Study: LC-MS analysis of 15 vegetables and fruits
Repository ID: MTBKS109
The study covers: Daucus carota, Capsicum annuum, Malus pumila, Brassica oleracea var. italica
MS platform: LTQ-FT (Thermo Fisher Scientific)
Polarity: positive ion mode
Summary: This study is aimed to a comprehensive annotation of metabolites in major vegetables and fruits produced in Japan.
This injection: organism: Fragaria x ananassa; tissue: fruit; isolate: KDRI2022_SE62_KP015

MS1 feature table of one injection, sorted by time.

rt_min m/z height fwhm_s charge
100.97 591.393 2.1e4 48 -
100.97 547.362 2.0e4 65 -
100.97 482.260 1.3e4 26 -
100.97 510.291 1.3e4 35 -
100.97 500.271 1.3e4 45 -
100.97 408.276 7.9e3 16 -
101.02 547.359 2.4e4 24 -
101.02 658.529 1.8e4 28 -
101.07 527.435 1.8e4 44 -
101.12 611.609 1.1e4 13 -
101.17 280.264 8.3e4 14 -
101.17 1074.309 4.7e4 121 1
101.17 766.471 2.1e4 17 -
101.24 436.255 6.1e3 26 -
101.31 843.096 3.3e4 17 -
101.31 751.775 1.8e4 32 -
101.31 676.378 1.2e4 32 -
101.39 438.379 1.9e4 51 -
101.39 1076.329 1.6e4 42 -
101.45 546.309 8.1e3 22 -
101.51 544.294 1.2e4 51 -
101.51 466.265 1.1e4 15 -
101.51 454.263 1.0e4 35 -
101.57 336.326 4.9e4 21 -
101.57 717.539 1.2e4 35 -
101.64 526.431 5.9e4 29 1
101.64 438.270 1.0e4 27 -
101.70 747.088 3.5e4 63 -
101.75 678.412 2.3e4 30 -
101.75 526.295 1.3e4 33 -
101.75 428.338 1.2e4 22 -
101.75 632.353 1.2e4 28 -
101.80 482.406 5.7e4 24 1
101.80 426.233 1.2e4 54 -
101.85 955.858 1.3e4 33 -
101.89 959.670 2.1e4 71 -
101.89 1122.343 1.6e4 22 -
101.89 845.084 1.3e4 20 -
101.94 300.290 1.6e4 11 -
101.94 999.282 1.3e4 22 -
101.94 470.260 1.2e4 25 -
101.94 653.484 7.6e3 40 -
101.97 438.380 3.2e4 22 1
101.97 634.381 1.6e4 16 -
101.97 421.352 1.1e4 13 -
101.97 466.408 6.6e3 16 -
102.02 642.573 2.1e4 125 -
102.02 1287.160 1.8e4 20 -
102.02 1266.142 1.1e4 19 -
102.02 281.247 9.4e3 34 -
102.06 1074.321 3.1e4 23 -
102.06 540.302 9.6e3 49 -
102.11 953.854 5.2e4 138 -
102.11 939.877 2.0e4 24 -
102.11 966.811 1.4e4 39 -
102.11 566.319 1.1e4 33 -
102.11 377.324 9.1e3 16 -
102.16 657.567 2.7e4 111 -
102.21 641.571 6.3e4 157 -
102.21 642.562 2.4e4 33 -
102.21 452.257 1.1e4 25 -
102.26 954.854 3.3e4 87 -
102.26 1288.191 1.9e4 44 -
102.26 484.276 1.4e4 154 -
102.26 427.378 1.3e4 84 -
102.30 843.095 3.6e4 36 -
102.30 625.559 2.9e4 11 -
102.30 646.589 1.8e4 90 -
102.30 940.876 1.7e4 19 -
102.30 528.299 1.1e4 25 -
102.34 1139.947 6.4e4 11 1
102.34 497.362 4.2e4 14 -
102.34 824.510 2.3e4 18 -
102.34 391.285 1.2e4 84 -
102.39 748.643 3.5e4 113 -
102.39 437.342 2.6e4 12 -
102.39 1287.177 2.4e4 61 -
102.39 650.629 2.0e4 34 -
102.39 847.078 1.6e4 21 -
102.39 470.262 1.5e4 66 -
102.39 510.290 1.3e4 57 -
102.43 951.843 7.5e4 102 1
102.43 843.099 4.0e4 68 -
102.43 1074.300 2.2e4 17 -
102.43 747.522 1.4e4 22 -
102.49 780.481 2.2e4 22 -
102.49 1264.153 1.9e4 36 -
102.49 198.185 1.8e4 205 -
102.49 642.378 1.1e4 32 -
102.55 673.221 5.6e4 186 -
102.55 750.204 4.7e4 74 -
102.55 663.454 3.1e4 101 -
102.55 998.295 2.0e4 26 -
102.62 847.060 1.8e4 32 -
102.62 494.294 1.2e4 46 -
102.67 664.604 7.1e4 22 1
102.67 352.321 4.6e4 22 -
102.67 658.564 1.3e4 27 -
102.75 454.262 1.5e4 33 -
102.75 338.343 1.0e4 39 -
102.81 565.372 4.2e4 96 -
102.81 439.379 9.9e3 27 -
102.87 962.242 2.7e4 46 -
102.87 955.870 2.0e4 46 -
102.87 540.486 1.5e4 59 -
102.94 999.287 1.3e4 23 -
102.99 614.739 5.2e4 161 -
102.99 645.590 5.1e4 139 -
102.99 959.687 2.8e4 91 -
102.99 839.167 2.1e4 106 -
102.99 562.954 1.6e4 56 -
103.06 747.088 3.7e4 165 -
103.06 650.625 3.0e4 43 1
103.06 615.792 3.0e4 299 -
103.06 967.411 2.8e4 32 -
103.06 642.569 2.4e4 59 -
103.10 1251.155 6.5e4 94 -
103.10 954.869 2.6e4 32 -
103.10 692.429 2.1e4 13 -
103.10 656.577 1.5e4 19 -
103.10 398.243 7.4e3 25 -
103.16 675.750 5.6e4 235 -
103.16 664.457 1.7e4 26 -
103.16 694.631 1.5e4 80 -
103.16 526.283 1.1e4 22 -
103.20 540.450 2.1e4 19 -
103.20 428.337 1.6e4 65 -
103.20 966.129 1.3e4 35 -
103.25 239.212 1.5e4 16 -
103.25 566.377 1.4e4 45 -
103.28 1250.151 6.1e4 96 -
103.28 650.632 2.6e4 28 -
103.28 524.299 9.4e3 19 -
103.32 1252.156 4.6e4 82 1
103.32 496.421 3.1e4 23 -
103.32 964.826 2.8e4 119 -
103.32 954.858 2.6e4 24 -
103.32 466.261 1.5e4 29 -
103.32 1266.147 1.5e4 25 -
103.32 699.599 1.3e4 29 -
103.36 1264.112 1.4e4 16 -
103.36 596.577 1.2e4 28 -
103.36 410.239 1.2e4 20 -
103.42 267.268 3.0e4 85 -
103.42 1287.175 2.5e4 34 -
103.42 484.401 2.1e4 104 -
103.42 338.342 1.0e4 23 -
103.47 939.877 3.7e4 18 -
103.47 452.394 2.4e4 19 -
103.47 676.374 1.1e4 25 -
103.53 750.204 4.4e4 103 -
103.58 674.484 3.7e4 40 -
103.58 356.316 2.5e4 20 -
103.58 310.311 1.6e4 22 -
103.63 670.601 1.6e4 24 -
103.63 454.266 9.1e3 38 -
103.67 564.878 1.4e4 25 -
103.71 816.218 4.9e4 25 1
103.71 903.283 1.5e4 19 -
103.75 815.213 5.0e4 27 -
103.75 496.280 1.1e4 19 -
103.75 522.326 1.1e4 16 -
103.80 484.282 1.2e4 23 -
103.84 878.282 6.3e4 24 -
103.84 466.411 1.5e4 42 -
103.84 538.324 1.4e4 70 -
103.88 879.286 5.7e4 21 1
103.88 271.188 2.5e4 74 -
103.88 857.205 1.6e4 14 -
103.88 526.326 1.2e4 17 -
103.88 966.126 1.1e4 21 -
103.88 464.286 1.0e4 17 -
103.91 843.097 3.9e4 41 -
103.95 468.282 2.0e4 35 -
103.95 480.283 2.0e4 32 -
103.95 422.384 1.3e4 41 -
103.95 492.311 1.2e4 14 -
103.95 612.361 1.2e4 14 -
103.99 673.220 4.5e4 15 -
103.99 967.415 2.3e4 22 -
103.99 501.374 1.2e4 13 -
103.99 580.328 1.1e4 57 -
103.99 413.324 1.1e4 20 -
103.99 795.447 1.1e4 20 -
103.99 572.327 1.0e4 36 -
104.03 498.291 1.6e4 45 -
104.03 670.708 1.5e4 118 -
104.03 510.442 1.4e4 35 -
104.03 428.248 9.9e3 36 -
104.08 482.293 1.6e4 41 -
104.08 450.266 1.2e4 43 -
104.13 424.254 1.4e4 52 -
104.13 412.255 1.3e4 60 -
104.13 466.266 1.2e4 25 -
104.13 520.320 9.7e3 31 -
104.19 526.320 1.7e4 51 -
104.19 508.310 1.3e4 53 -
104.19 462.268 8.6e3 38 -
104.26 457.351 1.4e4 35 -
104.26 496.277 1.2e4 60 -
104.26 454.265 8.6e3 31 -
104.33 613.692 2.0e4 45 -
104.33 721.510 1.8e4 35 -
104.33 566.313 7.8e3 37 -
104.40 560.326 1.9e4 63 -
104.40 524.310 1.7e4 72 -
104.40 554.313 1.6e4 25 -
104.40 846.082 1.5e4 24 -
104.40 494.296 1.4e4 74 -
104.40 486.292 1.4e4 59 -
104.40 542.319 1.3e4 33 -
104.40 422.237 1.0e4 53 -
104.40 598.344 1.0e4 58 -
104.47 568.549 3.7e4 17 -
104.47 674.483 3.2e4 60 -
104.47 256.263 2.9e4 20 -
104.47 297.289 2.3e4 24 -
104.47 967.429 2.3e4 50 -
104.47 1120.602 1.6e4 28 -
104.47 480.278 1.5e4 42 1
104.47 328.286 1.1e4 44 -
104.47 520.309 1.0e4 37 -
104.55 708.512 7.4e4 55 1
104.55 612.645 4.0e4 45 -
104.55 763.507 1.9e4 29 -
104.55 645.600 1.1e4 45 -
104.61 696.505 3.2e4 52 -
104.61 747.522 2.4e4 45 -
104.61 839.163 1.7e4 50 -
104.61 540.296 1.1e4 20 -
104.67 671.961 3.0e4 68 -
104.67 847.068 1.8e4 53 -
104.73 733.507 3.1e4 53 -
104.73 484.279 1.7e4 49 -
104.80 558.317 1.3e4 29 -
104.80 612.360 8.5e3 33 -
104.95 843.097 3.3e4 17 -
105.14 394.248 2.7e4 30 -
105.31 677.021 2.3e4 32 -
105.31 673.220 1.9e4 27 -
105.31 675.751 1.9e4 26 -
105.31 614.740 1.5e4 32 -
105.31 612.646 1.5e4 32 -
105.31 747.087 1.3e4 13 -
105.31 674.484 1.2e4 32 -
105.31 748.642 1.0e4 32 -
105.31 613.690 7.6e3 32 -
105.31 562.952 5.7e3 30 -
105.41 253.086 1.9e4 39 -
105.41 453.785 7.5e3 27 -
105.41 471.796 5.5e3 36 -
105.41 318.791 4.9e3 25 -
105.41 479.711 4.1e3 22 -
105.47 324.207 9.7e3 36 -
105.47 363.789 4.0e3 31 -
105.53 671.963 5.8e3 18 -
105.58 281.051 3.8e3 32 -
105.62 275.992 2.0e4 28 -
105.62 408.786 4.3e3 28 -
105.73 299.062 4.6e3 15 -
105.78 277.002 2.1e3 25 -
106.21 615.793 1.5e3 21 -
106.31 611.610 8.6e2 15 -
106.45 845.078 8.8e2 17 -
106.58 962.250 1.5e3 27 -
106.66 846.081 1.1e3 16 -
106.66 1120.610 1.1e3 30 -
